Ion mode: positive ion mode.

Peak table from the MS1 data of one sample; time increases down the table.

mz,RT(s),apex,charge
649.654,928,3.1e1,-
476.424,928,6.4e1,-
439.398,928,6.1e1,-
436.389,928,6.0e1,-
477.419,928,5.1e1,-
313.914,928,4.7e1,-
660.500,928,4.4e1,-
617.489,928,3.9e1,-
138.989,928,3.8e1,-
183.978,928,3.7e1,-
521.490,929,9.4e1,-
620.620,929,8.8e1,-
571.479,929,7.2e1,-
380.338,929,6.4e1,-
567.574,929,5.6e1,-
553.562,929,5.1e1,-
159.973,929,4.2e1,-
486.505,929,3.6e1,-
452.413,930,1.0e2,-
592.593,930,1.0e2,-
271.279,930,8.3e1,-
445.338,930,8.1e1,-
544.499,930,7.5e1,-
516.455,930,6.9e1,-
421.359,930,5.3e1,-
543.467,930,5.3e1,-
609.622,930,5.2e1,-
286.907,930,4.9e1,-
462.407,930,4.8e1,-
448.388,930,4.2e1,-
674.676,930,4.1e1,-
393.322,930,3.8e1,-
149.956,930,3.5e1,-
596.614,930,6.5e1,-
579.577,930,6.2e1,-
633.629,930,4.3e1,-
377.324,930,3.6e1,-
172.993,930,3.4e1,-
452.416,931,1.2e2,-
492.464,931,9.8e1,-
590.575,931,9.3e1,1
554.568,931,8.7e1,-
422.376,931,7.5e1,-
746.572,931,7.1e1,-
453.417,931,6.6e1,-
585.514,931,4.9e1,-
760.606,931,4.0e1,-
674.504,931,3.4e1,-
185.991,931,3.1e1,-
535.515,931,9.0e1,-
604.585,931,8.9e1,-
636.655,931,8.8e1,-
650.663,931,5.8e1,-
435.372,931,5.7e1,-
300.908,931,4.7e1,-
494.815,931,4.4e1,-
625.651,931,3.8e1,-
302.906,931,3.8e1,-
649.664,931,3.7e1,-
533.371,931,3.5e1,-
335.285,932,8.9e1,-
438.389,932,8.7e1,-
531.457,932,7.6e1,-
487.386,932,6.3e1,-
670.609,932,5.4e1,-
466.434,932,1.1e2,-
610.633,932,6.7e1,-
241.893,932,6.6e1,-
394.351,932,6.0e1,-
703.559,932,5.0e1,-
644.621,932,4.7e1,-
589.565,932,4.6e1,-
647.641,932,3.9e1,-
245.890,932,3.7e1,-
273.175,932,3.2e1,-
156.996,932,3.2e1,-
398.370,932,3.2e1,-
634.631,933,8.6e1,1
584.510,933,8.3e1,-
648.656,933,8.0e1,-
557.483,933,6.4e1,-
142.990,933,5.8e1,-
456.453,933,5.8e1,-
638.662,933,5.2e1,-
409.362,933,4.7e1,-
573.540,933,3.6e1,-
529.435,933,8.3e1,-
632.623,933,8.1e1,-
505.452,933,7.3e1,-
450.402,933,5.8e1,-
593.592,933,5.6e1,-
149.953,933,3.7e1,-
556.466,934,1.1e2,-
586.513,934,1.0e2,-
479.438,934,6.8e1,-
469.457,934,6.5e1,-
429.329,934,5.4e1,-
154.992,934,5.2e1,-
658.642,934,4.4e1,-
631.595,934,3.9e1,-
170.990,934,3.4e1,-
580.581,934,1.1e2,-
560.527,934,1.1e2,1
530.474,934,8.6e1,-
549.527,934,8.3e1,-
445.331,934,8.3e1,-
493.455,934,7.7e1,-
436.385,934,6.6e1,-
284.918,934,6.2e1,-
391.299,934,5.4e1,-
575.545,934,5.0e1,-
434.373,934,3.6e1,-
578.574,935,1.2e2,-
509.494,935,8.7e1,-
616.596,935,6.7e1,-
616.484,935,5.9e1,-
605.591,935,5.0e1,-
527.547,935,4.1e1,-
514.445,935,4.1e1,-
619.452,935,3.8e1,-
663.475,935,3.7e1,-
377.321,935,3.5e1,-
608.620,935,9.9e1,-
449.388,935,6.5e1,-
483.474,935,5.5e1,-
517.450,935,5.3e1,-
790.605,935,4.5e1,-
485.392,936,8.5e1,-
533.492,936,6.8e1,-
245.881,936,4.4e1,-
555.567,936,4.2e1,-
661.655,936,3.7e1,-
544.492,936,9.3e1,-
547.508,936,6.5e1,-
159.974,936,3.5e1,-
558.504,937,8.1e1,-
567.584,937,6.0e1,-
450.408,937,5.7e1,-
607.606,937,5.5e1,-
703.548,937,4.5e1,-
623.633,937,4.3e1,-
539.435,937,3.6e1,-
696.629,937,3.2e1,-
540.553,937,9.1e1,-
529.444,937,8.8e1,-
476.419,937,6.0e1,-
501.420,937,5.2e1,-
595.615,937,5.1e1,-
698.635,937,5.1e1,-
575.552,937,5.0e1,-
703.567,937,4.9e1,-
433.352,937,4.8e1,-
165.997,937,4.2e1,-
678.702,937,3.4e1,-
532.488,938,1.2e2,-
470.475,938,8.3e1,1
525.519,938,7.9e1,-
624.644,938,7.2e1,-
503.437,938,7.0e1,-
577.551,938,5.9e1,-
678.684,938,4.4e1,-
645.621,938,3.5e1,-
617.603,938,3.4e1,-
582.609,938,7.0e1,-
425.384,938,5.2e1,-
512.526,939,1.1e2,-
401.294,939,7.9e1,-
551.548,939,7.6e1,-
531.466,939,6.7e1,-
465.419,939,6.7e1,-
437.379,939,6.6e1,-
489.413,939,6.4e1,-
447.372,939,6.4e1,-
142.992,939,5.3e1,-
336.305,939,4.7e1,-
415.319,939,3.4e1,-
571.478,939,8.0e1,-
473.374,939,5.9e1,-
609.602,939,5.6e1,-
589.551,939,5.6e1,-
461.388,939,5.3e1,-
659.521,939,5.3e1,-
395.341,939,3.5e1,-
484.496,940,8.6e1,-
509.484,940,8.5e1,-
517.448,940,6.9e1,-
241.889,940,6.5e1,-
660.655,940,5.7e1,-
488.415,940,5.6e1,-
559.511,940,5.6e1,-
707.518,940,4.3e1,-
649.642,940,4.1e1,-
351.274,940,3.7e1,-
656.576,940,7.2e1,-
313.243,940,4.3e1,-
744.596,940,3.3e1,-
572.534,941,6.3e1,-
491.433,941,5.7e1,-
462.403,941,5.5e1,-
666.680,941,3.8e1,-
339.355,941,3.6e1,-
521.488,941,8.6e1,-
463.405,941,7.1e1,-
545.489,941,6.5e1,-
644.621,941,5.9e1,-
533.381,941,5.2e1,-
587.536,941,4.8e1,-
663.679,941,4.6e1,-
514.536,941,3.9e1,-
102.095,941,3.3e1,-
512.420,942,9.1e1,-
533.490,942,7.6e1,-
519.478,942,7.3e1,-
443.348,942,7.0e1,-
591.576,942,6.8e1,-
575.541,942,6.8e1,-
477.418,942,6.6e1,-
476.425,942,5.8e1,-
637.651,942,5.1e1,-
647.640,942,4.7e1,-
349.284,942,4.5e1,-
154.990,942,4.5e1,-
642.522,942,4.4e1,-
354.293,942,3.4e1,-
595.603,942,7.2e1,-
467.434,942,6.7e1,-
567.570,942,6.3e1,-
621.623,942,5.8e1,-
513.529,942,5.4e1,-
575.422,942,4.8e1,-
678.274,942,4.2e1,-
651.662,942,3.9e1,-
149.947,942,3.1e1,-
588.557,943,1.1e2,-
526.540,943,1.0e2,1
616.587,943,7.7e1,-
422.376,943,6.2e1,-
624.654,943,6.2e1,-
541.564,943,5.0e1,-
688.685,943,4.5e1,-
486.516,943,4.2e1,-
555.454,943,3.5e1,-
438.395,943,1.1e2,-
618.601,943,9.3e1,-
551.540,943,8.8e1,-
561.526,943,7.2e1,-
543.455,943,7.1e1,-
384.355,943,6.8e1,-
664.686,943,5.6e1,-
435.369,943,5.1e1,-
678.689,943,4.7e1,-
601.560,943,3.2e1,-
366.327,944,9.3e1,-
630.602,944,7.9e1,-
541.461,944,5.8e1,-
291.258,944,5.1e1,-
429.321,944,4.9e1,-
371.280,944,4.7e1,-
668.290,944,4.6e1,-
686.541,944,4.2e1,-
419.342,944,4.1e1,-
565.550,944,8.5e1,-
660.646,944,7.9e1,1
525.517,944,7.9e1,-
577.562,944,7.5e1,-
554.461,944,6.8e1,-
493.464,944,6.5e1,-
341.935,944,6.0e1,-
409.364,944,5.1e1,-
569.480,944,5.0e1,-
170.991,944,3.4e1,-
669.298,945,9.3e1,1
481.448,945,6.0e1,-
433.359,945,5.7e1,-
760.602,945,4.9e1,-
751.536,945,4.3e1,-
302.903,945,3.1e1,-
669.309,945,9.7e1,1
605.590,945,6.5e1,-
488.417,945,6.0e1,-
644.609,945,5.9e1,-
659.523,945,5.7e1,-
499.512,945,4.6e1,-
649.660,945,4.4e1,-
349.295,945,4.0e1,-
286.907,945,3.8e1,-
558.505,946,9.3e1,-
530.471,946,9.3e1,-
662.670,946,6.6e1,-
443.342,946,6.3e1,-
273.174,946,5.8e1,-
688.678,946,5.0e1,-
686.659,946,4.2e1,-
367.319,946,3.7e1,-
523.505,946,1.0e2,-
535.511,946,8.9e1,-
591.567,946,7.2e1,-
451.406,946,6.4e1,-
609.619,946,5.9e1,-
397.343,946,5.0e1,-
419.334,946,4.3e1,-
703.544,946,4.3e1,-
511.505,947,7.9e1,-
547.510,947,7.8e1,-
635.638,947,6.2e1,-
595.607,947,5.5e1,-
672.541,947,5.4e1,-
394.354,947,5.4e1,-
676.673,947,5.3e1,-
300.905,947,5.3e1,-
431.335,947,3.9e1,-
472.494,947,3.7e1,-
746.579,947,8.5e1,-
563.546,947,8.3e1,-
582.598,947,8.2e1,-
465.415,947,7.7e1,-
459.359,947,7.0e1,-
501.415,947,6.1e1,-
473.374,947,5.9e1,-
686.203,947,4.5e1,-
584.504,948,9.8e1,-
366.327,948,8.8e1,-
516.452,948,7.0e1,-
433.351,948,6.2e1,-
460.379,948,4.5e1,-
647.631,948,4.2e1,-
655.576,948,4.2e1,-
393.326,948,3.9e1,-
518.477,948,9.6e1,-
470.472,948,8.1e1,-
505.455,948,8.0e1,-
591.578,948,6.7e1,-
660.654,948,6.4e1,-
469.450,948,5.3e1,-
494.824,948,4.4e1,-
539.442,948,4.2e1,-
406.340,948,3.8e1,-
714.564,948,3.7e1,-
675.513,948,3.3e1,-
702.560,949,1.1e2,-
477.418,949,7.6e1,-
379.311,949,6.9e1,-
603.564,949,5.6e1,-
397.353,949,4.5e1,-
485.499,949,3.8e1,-
583.613,949,3.2e1,-
620.618,949,1.1e2,-
551.543,949,1.1e2,-
498.510,949,1.0e2,-
509.490,949,9.3e1,-
554.454,949,5.5e1,-
609.621,949,5.4e1,-
407.345,949,5.3e1,-
644.509,949,5.1e1,-
514.438,949,5.0e1,-
444.364,949,4.0e1,-
367.330,949,3.5e1,-
397.215,950,9.4e1,-
616.475,950,7.6e1,-
542.572,950,5.0e1,-
730.558,950,3.7e1,-
706.738,950,3.3e1,-
692.640,950,9.6e1,-
465.419,950,7.6e1,-
431.345,950,3.2e1,-
563.536,951,9.6e1,-
648.653,951,8.4e1,-
557.470,951,7.7e1,-
567.582,951,6.5e1,-
790.599,951,5.6e1,1
630.487,951,5.2e1,-
638.569,951,3.5e1,-
351.274,951,3.4e1,-
636.639,951,1.0e2,-
521.491,951,9.2e1,-
530.459,951,9.1e1,-
543.460,951,8.9e1,-
565.562,951,8.5e1,-
595.608,951,6.2e1,-
409.937,951,5.3e1,-
619.464,951,5.1e1,-
368.315,951,4.9e1,-
313.244,951,4.7e1,-
686.670,951,4.6e1,-
528.563,951,4.6e1,-
587.463,951,4.4e1,-
300.909,951,3.9e1,-
405.929,951,3.7e1,-
394.228,951,3.1e1,-
618.599,952,1.1e2,-
393.230,952,9.0e1,-
410.932,952,8.4e1,-
531.465,952,8.0e1,-
491.442,952,7.8e1,-
391.296,952,7.6e1,-
463.395,952,7.4e1,-
617.599,952,4.5e1,-
678.262,952,4.0e1,-
412.394,952,3.7e1,-
442.352,952,3.4e1,-
